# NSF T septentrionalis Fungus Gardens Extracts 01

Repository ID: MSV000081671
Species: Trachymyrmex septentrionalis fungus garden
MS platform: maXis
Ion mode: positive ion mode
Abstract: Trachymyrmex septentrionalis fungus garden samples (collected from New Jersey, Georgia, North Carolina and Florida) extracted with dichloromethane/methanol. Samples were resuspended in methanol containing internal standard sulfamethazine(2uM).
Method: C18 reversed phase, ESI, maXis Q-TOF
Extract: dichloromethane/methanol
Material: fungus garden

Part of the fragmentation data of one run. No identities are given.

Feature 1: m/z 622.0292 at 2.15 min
msms <- data.frame(mz = c(622.0267, 414.9563, 306.9390, 411.0301, 540.0112, 451.4294, 331.9557, 478.0172, 347.0434, 421.4312, 343.9945, 487.8789, 375.0261, 337.2056, 413.9629, 374.8254, 422.6834, 416.9492),
  intensity = c(100, 12, 11, 11, 10, 9, 8, 8, 7, 7, 7, 7, 6, 6, 6, 6, 5, 5))

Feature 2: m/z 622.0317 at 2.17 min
msms <- data.frame(mz = c(622.0300, 540.0068, 426.0749, 463.0190, 514.1930, 285.0157, 406.3970, 311.9453, 398.9508, 371.0396, 509.1775, 346.4303, 512.1088, 448.3966, 477.9774, 445.6870, 588.8579, 541.0225),
  intensity = c(100, 30, 10, 9, 9, 8, 8, 8, 7, 7, 7, 7, 7, 6, 6, 6, 5, 5))

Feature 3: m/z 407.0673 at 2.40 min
msms <- data.frame(mz = c(215.0278, 216.0364, 267.0524, 236.9614, 328.9994, 368.2850, 325.2036, 371.0647, 325.1188, 389.1082, 229.0771, 290.9373, 269.0499, 391.7398),
  intensity = c(100, 25, 13, 11, 11, 10, 10, 9, 8, 7, 7, 7, 5, 4))

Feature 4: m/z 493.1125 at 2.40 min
msms <- data.frame(mz = c(301.0746, 215.0318, 381.0547, 391.9834, 346.3745, 269.0664, 340.0293, 303.1558, 447.1715, 337.9117, 216.8831, 413.9593, 414.2351, 350.9843, 406.9003, 451.1201),
  intensity = c(100, 22, 17, 13, 12, 12, 11, 10, 10, 10, 10, 10, 9, 8, 8, 4))

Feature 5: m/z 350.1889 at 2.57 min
msms <- data.frame(mz = c(350.1915, 328.1648, 279.0614, 295.1717, 259.1097, 260.9359, 303.0437, 219.1236, 244.9511),
  intensity = c(100, 55, 39, 36, 31, 30, 29, 26, 19))

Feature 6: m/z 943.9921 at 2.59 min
msms <- data.frame(mz = c(943.9901, 601.0061, 643.9466, 508.5231, 643.8489, 621.4213, 795.7570, 433.9861, 554.9444, 677.1867, 301.0756, 563.0619, 602.8273, 610.0719, 683.9706, 870.0816, 473.1511, 745.1439),
  intensity = c(100, 13, 13, 12, 12, 11, 10, 9, 9, 9, 9, 9, 9, 9, 9, 9, 8, 8))

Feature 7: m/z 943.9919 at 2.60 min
msms <- data.frame(mz = c(943.9965, 301.0751, 713.0192, 783.0952, 682.7457, 757.9130, 677.4706, 654.0281, 323.0486, 593.8897, 901.9899, 337.1104, 645.9055, 587.0719, 427.4812, 389.1790, 603.8008, 770.9678),
  intensity = c(100, 15, 11, 11, 10, 10, 10, 9, 8, 8, 8, 8, 8, 7, 7, 7, 7, 7))

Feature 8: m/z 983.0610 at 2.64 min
msms <- data.frame(mz = c(922.0155, 923.0046, 365.0528, 944.0159, 683.0147, 436.9223, 596.0901, 644.1315, 597.8514, 246.0696, 253.1752, 922.2490, 923.1391, 893.9675, 869.7462, 727.8101, 778.9716, 701.9598),
  intensity = c(100, 39, 12, 11, 10, 9, 8, 8, 8, 7, 7, 7, 7, 7, 7, 6, 6, 6))

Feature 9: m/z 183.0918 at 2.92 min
msms <- data.frame(mz = c(183.0941, 181.0741, 167.0619, 169.0756, 168.0673),
  intensity = c(100, 11, 10, 7, 6))

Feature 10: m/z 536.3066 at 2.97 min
msms <- data.frame(mz = c(229.1174, 223.1462, 326.1700, 195.1492, 223.1771, 328.1830, 307.9641, 388.0967, 246.0498, 348.9840, 276.9385, 222.0783, 326.9710, 342.0213, 326.3653, 495.2903, 256.8621, 391.9635),
  intensity = c(100, 65, 64, 60, 25, 22, 21, 19, 18, 17, 17, 16, 15, 15, 14, 14, 13, 13))

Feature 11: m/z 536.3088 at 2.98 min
msms <- data.frame(mz = c(223.1446, 195.1454, 326.1786, 229.1206, 327.1684, 433.4846, 327.0027, 427.1230, 221.1309, 378.9759, 212.1000, 263.9868, 195.1142, 246.0480, 231.0596, 282.0603, 245.8974, 367.1171),
  intensity = c(100, 28, 28, 22, 20, 17, 17, 16, 15, 14, 13, 12, 12, 12, 11, 11, 10, 10))

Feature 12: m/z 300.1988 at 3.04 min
msms <- data.frame(mz = c(202.1074, 239.0885, 217.1270, 204.8818, 193.1461, 203.1127, 208.9837, 210.9995, 257.2776, 216.1323, 176.0851, 238.1710, 248.9684, 252.9816, 290.9438, 229.0710, 236.0229),
  intensity = c(100, 71, 31, 23, 22, 21, 19, 17, 16, 15, 13, 13, 12, 10, 10, 9, 8))
